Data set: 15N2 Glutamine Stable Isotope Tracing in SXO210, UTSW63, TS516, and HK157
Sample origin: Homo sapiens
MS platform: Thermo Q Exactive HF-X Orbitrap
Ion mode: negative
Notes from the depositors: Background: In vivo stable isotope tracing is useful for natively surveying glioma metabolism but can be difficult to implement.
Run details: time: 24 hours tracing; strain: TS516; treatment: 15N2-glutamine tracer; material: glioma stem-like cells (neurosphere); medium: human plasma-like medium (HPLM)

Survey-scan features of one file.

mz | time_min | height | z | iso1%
239.059 | 1.09 | 3.3e5 | - | -
223.028 | 1.09 | 2.8e5 | - | -
186.113 | 1.09 | 1.9e5 | - | -
224.859 | 1.09 | 1.9e5 | - | -
301.166 | 1.09 | 1.7e5 | - | -
163.076 | 1.09 | 1.2e5 | - | -
385.109 | 1.09 | 5.5e4 | - | -
269.248 | 1.11 | 6.3e5 | 1 | 18
742.539 | 1.11 | 6.3e5 | 1 | 54
473.282 | 1.11 | 5.5e5 | 1 | 24
716.524 | 1.11 | 5.0e5 | - | -
700.528 | 1.11 | 4.9e5 | 1 | 46
241.049 | 1.11 | 4.6e5 | - | -
293.179 | 1.11 | 4.4e5 | - | -
242.176 | 1.11 | 4.1e5 | - | -
321.174 | 1.11 | 3.9e5 | - | -
309.174 | 1.11 | 3.4e5 | - | -
374.244 | 1.11 | 3.3e5 | 1 | 30
305.248 | 1.11 | 3.3e5 | - | -
744.556 | 1.11 | 3.2e5 | - | -
87.009 | 1.11 | 2.8e5 | - | -
726.544 | 1.11 | 2.8e5 | 1 | 49
251.201 | 1.11 | 2.5e5 | - | -
752.560 | 1.11 | 2.4e5 | - | -
267.118 | 1.11 | 2.2e5 | - | -
435.958 | 1.11 | 2.1e5 | - | -
311.974 | 1.11 | 2.1e5 | - | -
303.233 | 1.11 | 2.0e5 | - | -
768.555 | 1.11 | 1.8e5 | 1 | 60
353.200 | 1.11 | 1.8e5 | - | -
309.280 | 1.11 | 1.7e5 | - | -
722.513 | 1.11 | 1.7e5 | - | -
813.548 | 1.11 | 1.6e5 | - | -
271.228 | 1.11 | 1.6e5 | - | -
367.358 | 1.11 | 1.6e5 | - | -
249.153 | 1.11 | 1.5e5 | - | -
838.560 | 1.11 | 1.5e5 | - | -
688.492 | 1.11 | 1.3e5 | - | -
110.007 | 1.11 | 1.3e5 | - | -
751.548 | 1.11 | 1.3e5 | - | -
187.097 | 1.11 | 1.2e5 | - | -
536.504 | 1.11 | 1.2e5 | - | -
365.342 | 1.11 | 1.1e5 | - | -
70.817 | 1.11 | 1.0e5 | - | -
616.471 | 1.11 | 9.6e4 | - | -
337.184 | 1.11 | 9.1e4 | - | -
126.019 | 1.11 | 9.1e4 | - | -
741.527 | 1.11 | 8.9e4 | - | -
166.016 | 1.11 | 8.2e4 | - | -
135.985 | 1.11 | 8.0e4 | - | -
712.492 | 1.11 | 7.7e4 | - | -
266.160 | 1.11 | 7.7e4 | - | -
129.030 | 1.11 | 7.5e4 | - | -
88.040 | 1.11 | 7.4e4 | - | -
699.497 | 1.11 | 7.2e4 | - | -
199.134 | 1.11 | 6.2e4 | - | -
671.465 | 1.11 | 6.1e4 | - | -
365.267 | 1.11 | 5.6e4 | - | -
220.083 | 1.12 | 6.4e5 | - | -
786.529 | 1.12 | 6.0e5 | - | -
859.534 | 1.12 | 4.6e5 | 1 | 59
883.534 | 1.12 | 4.1e5 | 1 | 56
279.163 | 1.12 | 2.5e5 | - | -
814.561 | 1.12 | 2.4e5 | 1 | 58
299.259 | 1.12 | 2.2e5 | - | -
307.264 | 1.12 | 1.9e5 | - | -
209.029 | 1.12 | 1.8e5 | - | -
766.538 | 1.12 | 1.7e5 | - | -
773.534 | 1.12 | 1.4e5 | - | -
256.311 | 1.12 | 1.2e5 | - | -
913.581 | 1.12 | 1.1e5 | - | -
758.498 | 1.12 | 8.8e4 | 1 | 73
291.200 | 1.12 | 8.7e4 | - | -
211.134 | 1.12 | 8.3e4 | - | -
307.195 | 1.12 | 7.6e4 | - | -
300.890 | 1.12 | 7.6e4 | - | -
126.031 | 1.12 | 6.6e4 | - | -
70.817 | 1.12 | 6.6e4 | - | -
861.550 | 1.14 | 7.9e5 | 1 | 54
760.513 | 1.14 | 5.2e5 | - | -
283.175 | 1.14 | 4.8e5 | 1 | 20
816.576 | 1.14 | 3.4e5 | 1 | 53
748.529 | 1.14 | 3.0e5 | 1 | 39
236.096 | 1.14 | 2.9e5 | - | -
269.212 | 1.14 | 2.6e5 | - | -
840.576 | 1.14 | 2.4e5 | 1 | 51
323.168 | 1.14 | 2.0e5 | - | -
295.137 | 1.14 | 2.0e5 | - | -
124.973 | 1.14 | 2.0e5 | - | -
509.288 | 1.14 | 1.9e5 | - | -
267.233 | 1.14 | 1.9e5 | - | -
224.862 | 1.14 | 1.9e5 | - | -
213.186 | 1.14 | 1.8e5 | - | -
277.217 | 1.14 | 1.6e5 | - | -
269.131 | 1.14 | 1.6e5 | - | -
672.497 | 1.14 | 1.5e5 | - | -
839.563 | 1.14 | 1.3e5 | - | -
810.529 | 1.14 | 1.3e5 | - | -
283.276 | 1.14 | 1.2e5 | - | -
311.067 | 1.14 | 1.2e5 | - | -
138.002 | 1.14 | 1.1e5 | - | -
784.513 | 1.14 | 9.0e4 | - | -
233.154 | 1.14 | 8.8e4 | - | -
765.528 | 1.14 | 8.7e4 | - | -
222.079 | 1.14 | 8.5e4 | - | -
236.105 | 1.14 | 6.9e4 | - | -
99.008 | 1.14 | 6.7e4 | - | -
831.503 | 1.14 | 6.3e4 | - | -
333.280 | 1.14 | 5.4e4 | - | -
225.186 | 1.16 | 5.7e5 | 1 | 16
835.534 | 1.16 | 4.1e5 | 1 | 57
265.157 | 1.16 | 3.8e5 | - | -
255.310 | 1.16 | 3.7e5 | - | -
714.508 | 1.16 | 3.3e5 | 1 | 38
833.519 | 1.16 | 3.3e5 | 1 | 60
812.545 | 1.16 | 3.2e5 | - | -
857.518 | 1.16 | 2.3e5 | - | -
283.355 | 1.16 | 2.1e5 | - | -
717.527 | 1.16 | 1.8e5 | - | -
698.513 | 1.16 | 1.8e5 | - | -
204.088 | 1.16 | 1.7e5 | - | -
762.584 | 1.16 | 1.6e5 | - | -
778.576 | 1.16 | 1.2e5 | - | -
299.201 | 1.16 | 1.2e5 | - | -
845.611 | 1.16 | 1.2e5 | - | -
728.559 | 1.16 | 1.1e5 | - | -
807.503 | 1.16 | 1.0e5 | 1 | 45
276.069 | 1.16 | 9.8e4 | - | -
258.179 | 1.16 | 9.0e4 | - | -
725.532 | 1.16 | 9.0e4 | - | -
911.565 | 1.16 | 7.8e4 | - | -
780.591 | 1.16 | 7.8e4 | - | -
239.201 | 1.18 | 1.3e5 | - | -
804.612 | 1.18 | 1.1e5 | - | -
659.412 | 1.18 | 1.1e5 | - | -
218.010 | 1.18 | 1.1e5 | - | -
776.581 | 1.18 | 7.5e4 | - | -
353.215 | 1.18 | 6.9e4 | - | -
143.035 | 1.18 | 6.5e4 | - | -
107.956 | 1.20 | 3.4e5 | - | -
787.532 | 1.20 | 3.1e5 | - | -
761.517 | 1.20 | 2.4e5 | 1 | 40
101.024 | 1.20 | 2.2e5 | - | -
165.040 | 1.20 | 2.2e5 | - | -
145.015 | 1.20 | 1.5e5 | - | -
317.250 | 1.20 | 1.4e5 | - | -
124.996 | 1.20 | 1.4e5 | - | -
157.999 | 1.20 | 1.2e5 | - | -
211.964 | 1.20 | 1.1e5 | - | -
689.495 | 1.20 | 8.5e4 | - | -
96.009 | 1.20 | 7.1e4 | - | -
241.181 | 1.20 | 7.0e4 | - | -
174.509 | 1.20 | 5.6e4 | - | -
295.227 | 1.20 | 5.4e4 | - | -
257.175 | 1.22 | 5.3e5 | - | -
761.581 | 1.22 | 3.5e5 | - | -
89.024 | 1.22 | 2.3e5 | - | -
185.154 | 1.22 | 2.2e5 | - | -
251.141 | 1.22 | 2.1e5 | - | -
765.547 | 1.22 | 1.7e5 | - | -
297.147 | 1.22 | 1.6e5 | - | -
269.139 | 1.22 | 1.2e5 | - | -
221.131 | 1.22 | 1.1e5 | - | -
687.544 | 1.22 | 1.1e5 | - | -
224.034 | 1.22 | 1.1e5 | - | -
197.154 | 1.22 | 8.9e4 | - | -
127.015 | 1.22 | 8.8e4 | - | -
113.024 | 1.22 | 8.2e4 | - | -
732.481 | 1.22 | 6.6e4 | - | -
379.252 | 1.22 | 6.5e4 | - | -
337.205 | 1.22 | 6.5e4 | - | -
101.042 | 1.22 | 5.7e4 | - | -
74.025 | 1.22 | 5.4e4 | - | -
255.241 | 1.24 | 3.3e5 | - | -
125.024 | 1.24 | 1.8e5 | - | -
351.220 | 1.24 | 1.2e5 | - | -
255.244 | 1.24 | 1.0e5 | - | -
270.207 | 1.24 | 9.4e4 | - | -
277.184 | 1.24 | 9.0e4 | - | -
754.576 | 1.24 | 8.6e4 | - | -
155.071 | 1.24 | 8.3e4 | - | -
163.015 | 1.24 | 6.9e4 | - | -
223.034 | 1.24 | 5.6e4 | - | -
237.080 | 1.24 | 5.5e4 | - | -
325.294 | 1.24 | 4.6e4 | - | -
245.935 | 1.26 | 5.3e5 | - | -
165.979 | 1.26 | 2.8e5 | - | -
145.050 | 1.26 | 7.4e4 | - | -
129.019 | 1.26 | 6.7e4 | - | -
163.971 | 1.26 | 4.7e4 | - | -
171.139 | 1.28 | 4.4e5 | - | -
283.176 | 1.28 | 1.9e5 | - | -
348.275 | 1.28 | 1.0e5 | - | -
212.075 | 1.28 | 6.6e4 | - | -
263.047 | 1.28 | 4.9e4 | - | -
215.021 | 1.28 | 4.5e4 | - | -
117.055 | 1.28 | 4.1e4 | - | -
255.158 | 1.30 | 3.2e5 | - | -
170.028 | 1.30 | 2.4e5 | - | -
160.015 | 1.30 | 2.3e5 | - | -
212.017 | 1.30 | 2.1e5 | - | -
127.003 | 1.30 | 9.2e4 | - | -
253.144 | 1.30 | 9.2e4 | - | -
158.911 | 1.30 | 9.0e4 | - | -
73.041 | 1.30 | 5.9e4 | - | -
323.234 | 1.30 | 5.6e4 | - | -
276.111 | 1.32 | 1.7e5 | - | -
213.149 | 1.32 | 1.0e5 | - | -
212.027 | 1.32 | 7.0e4 | - | -
188.111 | 1.33 | 5.6e4 | - | -
244.982 | 1.33 | 5.5e4 | - | -
135.045 | 1.33 | 5.5e4 | - | -
172.142 | 1.33 | 5.4e4 | - | -
244.137 | 1.33 | 5.3e4 | - | -
341.206 | 1.33 | 3.9e4 | - | -
236.078 | 1.35 | 1.6e5 | - | -
197.040 | 1.35 | 1.1e5 | - | -
209.154 | 1.35 | 1.1e5 | - | -
132.923 | 1.35 | 9.4e4 | - | -
111.008 | 1.35 | 8.7e4 | - | -
225.007 | 1.35 | 6.3e4 | - | -
384.986 | 1.35 | 5.7e4 | - | -
113.061 | 1.35 | 5.1e4 | - | -
183.004 | 1.35 | 4.6e4 | - | -
214.027 | 1.35 | 4.4e4 | - | -
171.031 | 1.35 | 4.2e4 | - | -
793.579 | 1.35 | 4.2e4 | - | -
193.099 | 1.37 | 4.7e5 | - | -
580.362 | 1.37 | 6.1e4 | - | -
151.040 | 1.37 | 6.1e4 | - | -
126.031 | 1.37 | 3.9e4 | - | -
794.570 | 1.37 | 3.5e4 | - | -
102.019 | 1.39 | 1.0e5 | - | -
205.026 | 1.39 | 7.9e4 | - | -
142.004 | 1.39 | 5.4e4 | - | -
236.021 | 1.39 | 4.3e4 | - | -
98.025 | 1.41 | 2.1e5 | - | -
86.025 | 1.41 | 8.9e4 | - | -
185.998 | 1.41 | 6.0e4 | - | -
450.358 | 1.41 | 5.1e4 | - | -
137.027 | 1.43 | 1.8e5 | - | -
249.032 | 1.43 | 1.5e5 | - | -
146.024 | 1.43 | 1.3e5 | - | -
85.999 | 1.45 | 1.1e5 | - | -
212.015 | 1.45 | 1.0e5 | - | -
185.014 | 1.45 | 6.9e4 | - | -
223.031 | 1.45 | 6.2e4 | - | -
185.057 | 1.45 | 6.1e4 | - | -
225.006 | 1.45 | 5.2e4 | - | -
689.495 | 1.45 | 4.4e4 | - | -
209.094 | 1.47 | 3.6e5 | - | -
173.118 | 1.47 | 1.1e5 | - | -
213.005 | 1.47 | 9.9e4 | - | -
150.002 | 1.47 | 7.2e4 | - | -
186.077 | 1.47 | 6.3e4 | - | -
122.024 | 1.47 | 5.4e4 | - | -
261.029 | 1.47 | 4.3e4 | - | -
300.218 | 1.47 | 3.5e4 | - | -
351.038 | 1.49 | 9.1e4 | - | -
237.124 | 1.49 | 5.8e4 | - | -
671.466 | 1.49 | 4.9e4 | - | -
673.500 | 1.49 | 3.9e4 | - | -
164.994 | 1.51 | 1.3e5 | - | -
127.003 | 1.51 | 8.7e4 | - | -
157.050 | 1.51 | 6.7e4 | - | -
199.134 | 1.51 | 5.8e4 | - | -
165.007 | 1.51 | 5.0e4 | - | -
139.015 | 1.51 | 4.9e4 | - | -
763.560 | 1.51 | 4.5e4 | - | -
185.947 | 1.51 | 3.9e4 | - | -
168.949 | 1.53 | 1.1e5 | - | -
379.216 | 1.53 | 7.7e4 | - | -
554.346 | 1.53 | 7.5e4 | - | -
384.834 | 1.53 | 6.5e4 | - | -
101.080 | 1.53 | 4.7e4 | - | -
221.082 | 1.55 | 5.1e5 | 1 | 12
185.118 | 1.55 | 7.9e4 | - | -
185.998 | 1.55 | 6.3e4 | - | -
198.954 | 1.55 | 5.6e4 | - | -
91.040 | 1.55 | 5.2e4 | - | -
120.038 | 1.55 | 5.1e4 | - | -
188.010 | 1.55 | 5.0e4 | - | -
133.004 | 1.56 | 1.7e5 | - | -
132.020 | 1.56 | 1.0e5 | - | -
127.003 | 1.56 | 9.5e4 | - | -
168.986 | 1.56 | 8.6e4 | - | -
184.026 | 1.56 | 8.4e4 | - | -
210.913 | 1.56 | 7.1e4 | - | -
99.008 | 1.56 | 6.9e4 | - | -
329.233 | 1.56 | 6.1e4 | - | -
223.099 | 1.56 | 5.0e4 | - | -
164.049 | 1.56 | 4.9e4 | - | -
125.025 | 1.58 | 2.4e5 | - | -
167.020 | 1.58 | 1.8e5 | - | -
185.007 | 1.58 | 9.8e4 | - | -
224.864 | 1.58 | 9.6e4 | - | -
215.032 | 1.58 | 5.8e4 | - | -
171.066 | 1.58 | 5.6e4 | - | -
138.941 | 1.58 | 5.3e4 | - | -
778.576 | 1.58 | 4.6e4 | - | -
405.143 | 1.58 | 4.1e4 | - | -
134.996 | 1.60 | 7.4e4 | - | -
464.314 | 1.60 | 6.8e4 | - | -
213.043 | 1.60 | 5.8e4 | - | -
152.939 | 1.60 | 5.0e4 | - | -
321.027 | 1.60 | 4.3e4 | - | -
145.050 | 1.60 | 4.2e4 | - | -
124.974 | 1.62 | 2.2e5 | - | -
187.134 | 1.62 | 1.6e5 | - | -
166.016 | 1.62 | 9.2e4 | - | -
185.057 | 1.62 | 6.4e4 | - | -
299.026 | 1.62 | 5.8e4 | - | -
109.026 | 1.62 | 5.5e4 | - | -
115.015 | 1.62 | 4.6e4 | - | -
202.037 | 1.62 | 4.6e4 | - | -
186.991 | 1.62 | 4.3e4 | - | -
463.264 | 1.64 | 1.6e5 | - | -
146.966 | 1.64 | 1.2e5 | - | -
143.071 | 1.64 | 1.0e5 | - | -
185.014 | 1.64 | 6.7e4 | - | -
94.005 | 1.64 | 5.0e4 | - | -
88.048 | 1.64 | 4.5e4 | - | -
100.945 | 1.66 | 5.5e5 | - | -
94.964 | 1.66 | 1.7e5 | - | -
93.009 | 1.66 | 1.5e5 | - | -
422.327 | 1.66 | 9.6e4 | - | -
204.005 | 1.66 | 8.0e4 | - | -
196.026 | 1.66 | 7.5e4 | - | -
159.102 | 1.66 | 4.5e4 | - | -
71.014 | 1.66 | 3.7e4 | - | -
246.057 | 1.66 | 3.6e4 | - | -
121.031 | 1.68 | 5.9e5 | - | -
208.000 | 1.68 | 4.4e5 | - | -
480.309 | 1.68 | 1.8e5 | - | -
156.001 | 1.68 | 1.6e5 | - | -
167.993 | 1.68 | 1.3e5 | - | -
211.964 | 1.68 | 1.3e5 | - | -
114.010 | 1.68 | 4.5e4 | - | -
160.999 | 1.68 | 4.4e4 | - | -
167.009 | 1.68 | 4.3e4 | - | -
181.015 | 1.70 | 7.5e5 | 1 | 10
251.032 | 1.70 | 2.3e5 | - | -
100.004 | 1.70 | 2.2e5 | - | -
148.015 | 1.70 | 1.5e5 | - | -
436.283 | 1.70 | 1.3e5 | - | -
151.061 | 1.70 | 9.6e4 | - | -
355.073 | 1.70 | 7.4e4 | - | -
173.963 | 1.70 | 6.4e4 | - | -
137.996 | 1.70 | 5.4e4 | - | -
155.037 | 1.70 | 5.1e4 | - | -
154.966 | 1.70 | 4.7e4 | - | -
289.101 | 1.72 | 7.5e5 | 1 | 20
136.943 | 1.72 | 2.2e5 | - | -
478.293 | 1.72 | 1.7e5 | - | -
85.029 | 1.72 | 1.3e5 | - | -
138.002 | 1.72 | 1.3e5 | - | -
342.228 | 1.72 | 1.3e5 | - | -
241.039 | 1.72 | 1.2e5 | - | -
118.041 | 1.72 | 1.1e5 | - | -
329.190 | 1.72 | 1.0e5 | - | -
321.220 | 1.72 | 9.6e4 | - | -
117.034 | 1.72 | 8.9e4 | - | -
206.011 | 1.72 | 8.1e4 | - | -
449.750 | 1.72 | 7.8e4 | - | -
163.076 | 1.74 | 6.1e5 | - | -
129.092 | 1.74 | 4.7e5 | - | -
195.079 | 1.74 | 4.2e5 | - | -
224.040 | 1.74 | 4.0e5 | - | -
232.037 | 1.74 | 3.3e5 | - | -
75.009 | 1.74 | 1.5e5 | - | -
176.010 | 1.74 | 9.7e4 | - | -
136.991 | 1.74 | 8.6e4 | - | -
200.129 | 1.76 | 7.0e5 | - | -
84.951 | 1.76 | 1.9e5 | - | -
261.036 | 1.76 | 1.8e5 | - | -
126.009 | 1.76 | 1.4e5 | - | -
300.890 | 1.76 | 1.0e5 | - | -
220.037 | 1.76 | 9.2e4 | - | -
166.978 | 1.76 | 8.2e4 | - | -
160.512 | 1.76 | 7.6e4 | - | -
199.900 | 1.76 | 6.2e4 | - | -
102.950 | 1.77 | 7.0e5 | - | -
181.035 | 1.77 | 1.8e5 | - | -
195.014 | 1.77 | 1.2e5 | - | -
463.766 | 1.77 | 1.1e5 | - | -
240.855 | 1.77 | 1.1e5 | - | -
160.911 | 1.77 | 1.1e5 | - | -
193.026 | 1.77 | 1.0e5 | - | -
224.881 | 1.77 | 9.7e4 | - | -
141.923 | 1.77 | 8.3e4 | - | -
462.299 | 1.77 | 7.9e4 | - | -
462.256 | 1.77 | 7.8e4 | - | -
185.081 | 1.77 | 7.2e4 | - | -
305.033 | 1.77 | 6.4e4 | - | -
238.858 | 1.79 | 6.2e5 | - | -
82.954 | 1.79 | 5.4e5 | - | -
118.004 | 1.79 | 4.1e5 | - | -
224.863 | 1.79 | 3.1e5 | - | -
215.931 | 1.79 | 2.1e5 | - | -
235.971 | 1.79 | 1.8e5 | - | -
